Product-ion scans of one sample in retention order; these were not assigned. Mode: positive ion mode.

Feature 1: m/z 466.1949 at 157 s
strong (>30%): 136.0757 155.0462 156.0467 220.0710 235.0318 238.1296 249.0753 253.1183 268.0330 311.1085 336.8597 337.0716 350.8634 351.1778 355.1196 368.8874 370.8848 377.1792 378.6987 383.1578 449.1612 466.1902

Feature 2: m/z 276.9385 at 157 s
strong (>30%): 101.9548 119.0267 121.9913 134.9428 135.9495 140.0031 149.0605 152.9547 156.0834 157.1028 169.9336 174.0942 182.0746 185.0758 185.9052 194.0685 195.9133 206.9456 228.9270 242.9168 248.9403 260.9095

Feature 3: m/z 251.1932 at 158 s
strong (>30%): 129.1031 147.1155
medium (5-30%): 105.0295 120.0842 130.0884 134.9443 134.9928 151.0890 158.9307 163.9068 174.9829 194.9084 197.1695 197.9050 198.9298 200.9504 214.7625 225.1605 226.1673 234.9409 235.9399 243.1712

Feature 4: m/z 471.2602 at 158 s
strong (>30%): 186.0914 215.1392
medium (5-30%): 129.0673 129.1020 155.0829 187.0832 201.1266 202.0534 213.0888 214.0631 225.1546 226.0813 256.1278 274.8828 310.8312 325.1037 330.8850 341.9598 343.0132 350.1155 378.8110 388.3605

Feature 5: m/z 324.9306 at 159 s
strong (>30%): 102.1090 110.0692 129.1031 130.0851 141.0979 147.1125 192.1216 204.9207 208.1085 213.0888 234.1417 265.0697 275.1534 281.8924 320.1776
medium (5-30%): 111.0718 133.0299 189.0198 193.0993 268.1373 270.9341 276.9234

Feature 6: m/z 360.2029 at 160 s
strong (>30%): 129.1033 130.0876 141.0992 185.0937 213.0894 244.1651
medium (5-30%): 110.0727 147.1117 169.0967 170.1049 181.0941 186.1250 199.1077 200.1424 238.1213 245.1649 266.8890 284.1276 297.1995 310.1413 315.2076 316.2122

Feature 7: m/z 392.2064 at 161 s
strong (>30%): 110.0744 129.1023 133.0607 149.0257 190.0994 215.1381 217.0831 226.1538 229.1269 239.1053 240.1393 249.1418 253.1254 281.1256 287.1089 329.1737 337.1447 338.1485 355.1888 368.1612 372.8232 390.6976

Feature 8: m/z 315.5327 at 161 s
strong (>30%): 110.0726 129.1033 130.0900 136.0760 147.1109 201.1191 242.9261 246.1806 291.8987 311.1120
medium (5-30%): 120.0101 144.0015 205.0205 210.1502 211.0976 227.0627 234.9402 258.1606 278.9067 293.2179 296.9185 305.1243

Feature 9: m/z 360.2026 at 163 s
strong (>30%): 115.0874 129.1013 141.1040 147.1137 187.1362 213.0878 220.0929 226.1251 232.7490 239.0980 244.1661 250.1132 289.1426 293.1599 308.9079 309.1620 320.9029 324.0639 329.8830 330.6606 338.9104 356.9246

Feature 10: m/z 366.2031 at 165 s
strong (>30%): 127.0911 129.1045 136.0761 147.1131 173.0925 173.1299 197.1317
medium (5-30%): 102.0561 110.0708 130.0842 137.0820 166.0858 180.0774 196.1046 201.1240 215.1419 226.1228 240.1371 286.1352 301.7961 323.1671 339.1282

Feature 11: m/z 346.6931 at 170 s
strong (>30%): 129.1024 136.0787 147.1114 201.1259 261.1321 303.1423 320.1786
medium (5-30%): 95.0634 118.0838 183.1196 187.1073 192.1105 196.0643 198.0939 200.1391 209.1063 216.1443 244.1273 256.1288 261.1551 285.1631 332.1708

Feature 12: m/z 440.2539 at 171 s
strong (>30%): 113.0712 141.1034 215.1421 404.7379 426.2367
medium (5-30%): 129.1050 143.1179 169.0973 170.1023 185.1717 203.1043 255.1551 266.1591 324.1373 341.1819 354.1732 354.6718 356.2116 356.7101 361.1030 383.2350 428.2201

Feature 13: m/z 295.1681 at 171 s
strong (>30%): 110.0716 119.0508 136.0765
medium (5-30%): 91.0547 97.9688 102.0587 103.0544 107.0544 120.0837 129.1031 130.0876 130.1102 143.0597 167.0922 179.0500 179.1246 189.0909 191.0917 191.1270 242.1884 258.0339 262.0874

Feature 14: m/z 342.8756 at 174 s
strong (>30%): 110.0713 120.0789 129.1017 133.0827 136.0759 169.0656 173.0971 176.0484 178.0873 184.1051 201.1234 226.1172 249.1067 257.0925 265.0632 270.0667 272.0589 284.0954 288.1553 296.1217 330.7076 340.7244

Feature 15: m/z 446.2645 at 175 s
strong (>30%): 120.0820 129.1046 188.1055 198.0884 203.1051 216.0999 231.1744 269.1579 297.1568 315.1666 389.1247 412.1702 438.6857
medium (5-30%): 173.1299 185.0961 199.1839 219.1471 229.1214 298.1786 373.1081 420.1134 439.1805

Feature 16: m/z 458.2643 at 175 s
strong (>30%): 215.1406
medium (5-30%): 101.0719 110.0756 115.0865 118.0874 120.0805 129.1025 130.0842 132.1051 136.0753 157.0571 168.0734 175.1077 181.1011 184.1052 199.1112 202.0826 216.1458 226.1211 229.1205 243.1371 251.1097

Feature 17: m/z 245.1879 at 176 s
strong (>30%): 103.0565 108.0554 110.0713 113.0755 116.0599 123.0509 129.1042 134.9420 139.0557 140.0007 142.9954 143.0406 144.0087 161.0629 164.9761 165.0630 170.0616 174.0450 185.0244 193.0661 210.0550 238.0375

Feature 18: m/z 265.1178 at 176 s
strong (>30%): 103.0523 110.0694 112.0746 119.0484 120.0795 126.1343 129.1052 140.0007 149.0313 153.1029 156.0809 157.0595 163.0162 167.9985 170.9573 198.9466 199.9738 211.0079 212.9232 254.0215 254.1166 258.1586

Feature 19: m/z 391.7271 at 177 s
strong (>30%): 102.0553 110.0739 129.1029 136.0774 141.0671 155.0805 181.0931 198.0885 201.1258 213.1275 215.1419 244.1473 245.1378 254.1579 270.1125 272.0852 275.1798 312.9130 334.1621 334.6543 337.1384 366.1444

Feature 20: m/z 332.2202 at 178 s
strong (>30%): 112.0767 120.0815 129.1028 131.0677 166.0878 197.1309 237.1269 239.1193 240.1333 253.1289 277.1530
medium (5-30%): 118.0914 129.0647 136.0888 183.1522 187.1180 188.0760 198.1347 206.0705 212.0847 276.0851 279.1281

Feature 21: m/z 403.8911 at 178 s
strong (>30%): 120.0839 129.1013 136.0747 147.1185 155.1158 157.1334 169.1367 184.1475 201.1255 205.1199 215.1039 216.1044 240.1331 244.0880 245.2020 255.1440 312.2117 321.6537 328.1754 344.6776 349.1682 371.2182

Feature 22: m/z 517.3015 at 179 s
strong (>30%): 101.1099 120.0782 126.0544 129.1030 158.0963 159.1106 173.1323 185.1372 186.0885 186.1237 201.1235 226.1207 242.1172 243.1136 269.1278 270.1292 287.1364 314.2111 348.1669 398.6605 455.2898 479.0456

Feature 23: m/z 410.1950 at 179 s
strong (>30%): 120.0825 129.1038 136.0748 165.0558 201.1235
medium (5-30%): 110.0730 124.0375 126.0583 130.0648 130.1055 141.1018 147.0457 156.0993 182.0789 215.1441 226.1561 227.1132 229.1547 240.1578 386.1780 393.2233 405.2333

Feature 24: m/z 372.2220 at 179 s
strong (>30%): 110.0725 120.0824 129.1026 173.1300 187.1452 201.1217 215.1431 227.1136
medium (5-30%): 121.0889 157.1331 174.1312 189.1265 209.1001 221.1085 223.0838 228.1134 229.1539 230.1541 270.1485 292.1569 313.1760 340.2034

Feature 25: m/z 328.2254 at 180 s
strong (>30%): 107.0484 112.1125 115.0885 120.0800 123.0567 129.1030 136.0424 136.0803 152.0494 167.0480 168.0682 186.1278 197.0799 206.0505 227.0998 231.1093 251.1495 264.0985 269.0559 270.0659 283.1000 286.9336

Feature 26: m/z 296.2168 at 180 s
strong (>30%): 116.0714 116.1106 120.0807 129.0989 158.1187 278.9061
medium (5-30%): 114.0906 126.0516 136.0783 169.0320 179.9646 198.1851 200.1013 213.0278 225.1177 230.1551 251.1509 257.2480 260.0872 260.9384 274.2040 294.1512

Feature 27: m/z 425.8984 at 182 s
strong (>30%): 110.0715 129.1033 215.1414 354.1711 356.1482 381.2282 382.2289 399.2407
medium (5-30%): 112.0872 120.0823 133.0617 136.0783 173.1287 183.1154 216.1433 217.0844 229.1590 267.1122 271.1773 352.2002 396.1532 424.1562

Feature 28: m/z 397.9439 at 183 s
strong (>30%): 110.0711 120.0819
medium (5-30%): 103.0558 113.0715 115.0851 121.0852 129.0674 129.1034 136.0770 157.0958 166.0910 201.1202 215.1432 224.1127 225.1011 229.1572 231.1227 267.1115 278.1259 312.1203 315.1472 339.1719

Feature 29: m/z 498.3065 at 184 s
strong (>30%): 136.0789 223.1024 231.1750 251.1180 263.1420 268.1433 399.2347 498.3078
medium (5-30%): 102.0556 110.0741 129.1030 202.0851 209.0920 211.1452 213.0917 226.1167 229.1517 286.1552 336.2007 364.2024 400.2436 440.2528

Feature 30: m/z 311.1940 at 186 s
strong (>30%): 110.0717 129.1021 157.1337 166.0626 209.1050 235.1216
medium (5-30%): 120.0810 136.0788 158.1348 162.1022 167.0669 181.1108 207.1277 208.1281 236.1246 270.9249 276.9119 292.1702 294.9154 304.1758 306.1553 307.1641

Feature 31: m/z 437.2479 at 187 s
strong (>30%): 110.0725 120.0815 121.0818 126.0918 129.1028 130.0890 155.0854 166.0893 167.1175 198.1178 209.1035 215.1389 222.1248 253.1705 298.1417 301.0774 304.1343 312.0605 325.0858 391.1462 401.2168 437.2414

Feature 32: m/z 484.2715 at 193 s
strong (>30%): 120.0820 129.1008 166.0863 188.0710 201.1266 244.1368 272.1640 277.1344 315.1337 316.1816 325.1963 367.1335 376.1391 382.7878 404.3191 414.6975 423.2121 425.7328 448.7796 451.1884 467.2062 469.9590

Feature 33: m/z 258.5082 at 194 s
strong (>30%): 109.9901 120.0828 121.0852 121.9869 124.9969 133.9819 154.0190 160.0416 191.9368 200.9267 208.0953 216.9360 218.1003 218.9379 221.9244 227.0638 233.0740 236.9525 237.0345 242.9478 245.1397 255.0407

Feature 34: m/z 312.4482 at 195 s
strong (>30%): 98.0634 102.0567 110.0720 120.0822 130.0512 155.0823 156.0791 171.1135 187.0698 204.0641 222.0476 225.1649 231.1251 242.1976 258.1458 263.1162 276.9073 284.1306 288.9312 289.8978 294.9173 296.1628

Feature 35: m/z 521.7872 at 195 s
strong (>30%): 129.1054 136.0789 157.1337 171.1083 187.1066 205.0989 242.1533 243.1586 272.1585 283.1401 313.2274 442.2206 442.6895 449.2037 451.5028 473.2221 482.5148 498.4868 498.5111 506.0569 519.2551 520.2079

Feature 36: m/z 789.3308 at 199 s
strong (>30%): 155.0815 200.0611 228.7614 240.1023 247.1220 313.1302 342.1476 399.7102 442.1559 452.2670 461.2167 472.1404 478.7842 568.2922 582.8162 689.4431 703.7935 710.8862 738.8062 756.7216 762.6678 783.8188

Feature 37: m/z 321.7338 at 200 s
strong (>30%): 130.0873 143.1186 147.1133 185.1662 199.1811 227.1770 246.1829
medium (5-30%): 100.0421 120.0789 129.1017 131.0939 144.1205 200.1861 213.1586 228.1765 247.1904 256.1659 279.9277 320.1329
weak (<5%): 183.1127 264.8980 290.1147

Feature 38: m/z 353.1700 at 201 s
strong (>30%): 110.0710 113.0717 120.0805 160.0440 161.0447 166.0872 225.0997 260.1274
medium (5-30%): 115.0863 132.1042 159.0753 162.0366 183.1100 238.1183 240.1346 276.8876 276.9158 291.9005 298.1389 314.1399 316.1313 334.1640

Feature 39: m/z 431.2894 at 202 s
strong (>30%): 173.1308
medium (5-30%): 110.0719 118.0862 120.0805 128.1089 129.1052 136.0791 137.0866 150.0950 157.1119 174.1354 179.0900 201.1244 237.0774 237.1368 253.0866 253.1626 276.8936 316.1414 327.2027 336.2135 372.0511

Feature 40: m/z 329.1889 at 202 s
strong (>30%): 129.1051 130.0648 140.1468 159.0060 173.1351 211.1207 217.9299 235.1170 237.0988 238.0836 253.0993 269.0897 269.9229 273.1268 275.1171 276.0124 283.1201 299.9044 312.1660 313.1337 318.1333 324.0675

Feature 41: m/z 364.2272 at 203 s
strong (>30%): 120.0807 129.1028 132.1019 173.1296 199.1827 215.0821 257.0962 336.2213
medium (5-30%): 110.0717 115.0885 130.0665 156.0780 172.1068 218.0974 227.1778 284.1267 284.8842 285.1372 286.1392 300.1112 305.1477 306.1229

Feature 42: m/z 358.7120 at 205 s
strong (>30%): 120.0811 173.1295 185.1050 290.9035
medium (5-30%): 174.1331 177.0895 195.1169 199.1810 204.1266 212.1387 225.1725 240.1362 243.1340 259.1515 264.1384 276.0834 290.1248 299.9044 313.1548 320.8952 328.6623 347.1428

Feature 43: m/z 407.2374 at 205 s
strong (>30%): 110.0720 120.0788 128.1084 129.1011 136.0746 140.0196 143.1192 155.0832 157.0670 157.1362 169.1096 185.0866 209.1027 217.0933 224.1254 242.9292 251.1684 254.1560 257.1670 258.0562 266.0134 269.0930

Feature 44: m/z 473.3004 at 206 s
strong (>30%): 110.0694 120.0807 166.0874 173.1328 199.1832 215.1421 225.1242 227.1769 228.1344 229.1415 231.1266 231.1692 232.1800 243.1385 244.1747 258.1458 302.1518 405.1880 421.1760 470.2250 471.1979 471.6976

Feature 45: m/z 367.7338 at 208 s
strong (>30%): 157.1323 169.1355 173.1268 235.1201
medium (5-30%): 120.0822 133.1011 166.0862 185.1641 187.0684 201.1280 213.1643 215.1372 222.1366 260.7488 260.8613 265.1539 267.0987 273.1202 289.1358 294.1781 307.6709 317.1330

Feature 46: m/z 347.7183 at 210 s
strong (>30%): 102.0567 110.0723 120.0801 130.0489 132.1030 136.0753 166.0823 176.1113 223.1562 231.1244 248.1778 251.1546 252.1553 273.1696 278.9064 280.0714 302.8861 316.9027 322.9292 328.2403 336.0821 344.1749

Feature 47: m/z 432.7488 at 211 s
strong (>30%): 120.0813 129.1027 132.1034 143.1335 150.0950 175.0734 186.0925 217.1344 260.0911 263.1405 264.1473 274.1250 312.9148 313.0914 313.1548 320.1278 329.8251 340.2084 350.1826 369.2426 385.6590 389.6607

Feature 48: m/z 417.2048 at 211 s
strong (>30%): 110.0717 120.0799 234.1353 263.1417 264.1440 278.1216 295.1525 349.2298 389.1601 406.1962 407.1721
medium (5-30%): 121.0882 129.1013 136.0725 159.0888 215.1367 217.1335 252.1479 270.1081 270.1779 311.1225 329.8902

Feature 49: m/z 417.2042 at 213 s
strong (>30%): 110.0724 120.0804 121.0832 129.1040 143.1182 228.1707 234.1405 252.1470 263.1399 264.1512 278.1249 339.8836 363.1751 390.1736 406.1921
medium (5-30%): 187.1093 207.1289 295.1545 302.8885 384.2104 389.1572 407.1754

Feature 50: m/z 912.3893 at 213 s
strong (>30%): 331.1602 415.2566 450.2800 502.2898 555.2545 567.1589 591.7048 769.3479 784.3649 837.8557 849.5411 852.1418 910.3934
medium (5-30%): 408.2504 600.7435 631.3474 670.2916 738.0220 764.2241 782.4098 798.2995 887.9786

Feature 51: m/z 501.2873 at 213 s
strong (>30%): 120.0789 129.0998 132.1029 166.0883 197.1354 201.1229 203.1135 229.1538 242.1549 258.1586 259.1444 296.6802 374.0322 377.3714 388.1958 395.7531 402.8198 410.7802 418.2010 434.8647 451.2501 458.7616

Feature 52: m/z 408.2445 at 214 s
strong (>30%): 118.0851 120.0817 129.1033 173.1302 201.1220 219.0826 326.1738 351.7079 406.7278
medium (5-30%): 104.0535 157.1319 177.1113 217.1377 254.1674 282.8020 284.1380 295.1431 333.9039 337.3713 370.8893 372.1394 388.8941

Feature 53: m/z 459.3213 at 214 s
strong (>30%): 120.0791 132.1041 173.1318 187.1464 199.1828 233.1506 243.1383 328.2212 453.1902
medium (5-30%): 110.0729 112.0872 197.1302 198.1375 199.1107 215.1392 227.1851 326.0445 338.2455 365.1750 365.6604 373.8922 409.1677

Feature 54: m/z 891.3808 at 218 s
strong (>30%): 891.3830
medium (5-30%): 227.8743 252.1376 352.7084 432.2664 452.7751 528.7400 587.8430 615.3381 756.0320 769.8738 773.3400 796.3348 803.8365 826.6567 858.5911 870.2879 875.4151 878.1023 882.3890 882.7675 885.3802

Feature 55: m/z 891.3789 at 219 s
strong (>30%): 424.2231 578.2951 620.2551 733.3419 774.3310 792.1149 794.4186 796.2877 834.4974 839.3625 851.3403 861.6612 861.9071 870.6402 870.8693 870.9163 871.1305 876.1572 876.3798 877.6600 884.3647 889.3313

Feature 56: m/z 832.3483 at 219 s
strong (>30%): 229.1550
medium (5-30%): 187.1093 230.1583 245.0867 273.1696 399.7580 413.7618 431.2119 517.7687 607.7981 639.2128 643.6432 660.2137 715.3824 736.7952 753.8064 760.5093 784.8555 797.2708 828.4545 828.9471 830.5581

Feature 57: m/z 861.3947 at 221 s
strong (>30%): 204.0868 229.1574 230.1571 812.7765 861.3970
medium (5-30%): 263.1452 347.6695 406.7238 502.8474 518.3303 547.6227 676.0009 686.1861 729.9183 731.6829 771.0836 843.8686 851.8514 852.8391 853.1240 859.8220 859.8687

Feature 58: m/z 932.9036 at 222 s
strong (>30%): 274.1046 296.0909 369.2197 429.2755 620.2551 789.5012 793.1346 821.5491 852.8624 861.1296 871.8210 884.4476 886.8582 896.5630 898.5067
medium (5-30%): 408.2021 427.1672 470.7575 475.2244 759.3517 861.3925 932.8930

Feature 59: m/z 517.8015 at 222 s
strong (>30%): 102.0550 106.0498 120.0825 129.1004 136.0803 156.0585 166.0823 173.1283 199.0798 201.1236 219.0987 260.1803 283.1481 284.1537 314.2034 329.1640 344.7958 444.6807 448.2341 451.4992 508.7960 515.2132

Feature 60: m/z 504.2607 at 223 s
strong (>30%): 147.1167 201.1243
medium (5-30%): 119.0875 130.0868 136.0787 171.1109 187.1076 202.1303 229.1432 278.1516 345.1618 391.2289 421.6609 428.6823 431.3111 444.6933 445.0963 445.1897 453.7248 454.1397 455.1964 458.2417

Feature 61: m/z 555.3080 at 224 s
strong (>30%): 132.1033 183.1477 187.1077 187.1446 203.1435 215.1420 229.1556 242.1530 314.2158 440.2489 511.2726
medium (5-30%): 132.0859 136.0735 137.0820 186.1224 205.1059 251.1105 330.1686 481.6758 494.6826 501.1886 549.5618

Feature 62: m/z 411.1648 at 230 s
strong (>30%): 130.0670 136.0772 159.0932 188.0720 301.1430 334.8675 346.6696 350.8838 370.8861 371.8892 388.8947 391.6876 408.0815 411.1613
medium (5-30%): 129.1042 257.8932 282.0829 295.1191 313.1337 321.8643 330.9429 361.8684

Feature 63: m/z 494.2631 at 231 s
strong (>30%): 93.0484 129.1020 130.0648 146.0782 155.0826 203.1434 208.0739 215.1568 225.1009 226.0992 228.0966 240.1716 268.1646 372.1659 410.7070 424.1311 424.7076 428.4845 480.7066 491.8537 492.7342 494.2649

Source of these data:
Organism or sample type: Homo sapiens
Acquired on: maXis
Sample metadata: method: maXis qTOF, positive mode; clinical group: cystic fibrosis; material: sputum; extract: ethyl acetate then methanol
Title: 4y longitudinal
Keywords: cystic fibrosis, sputum
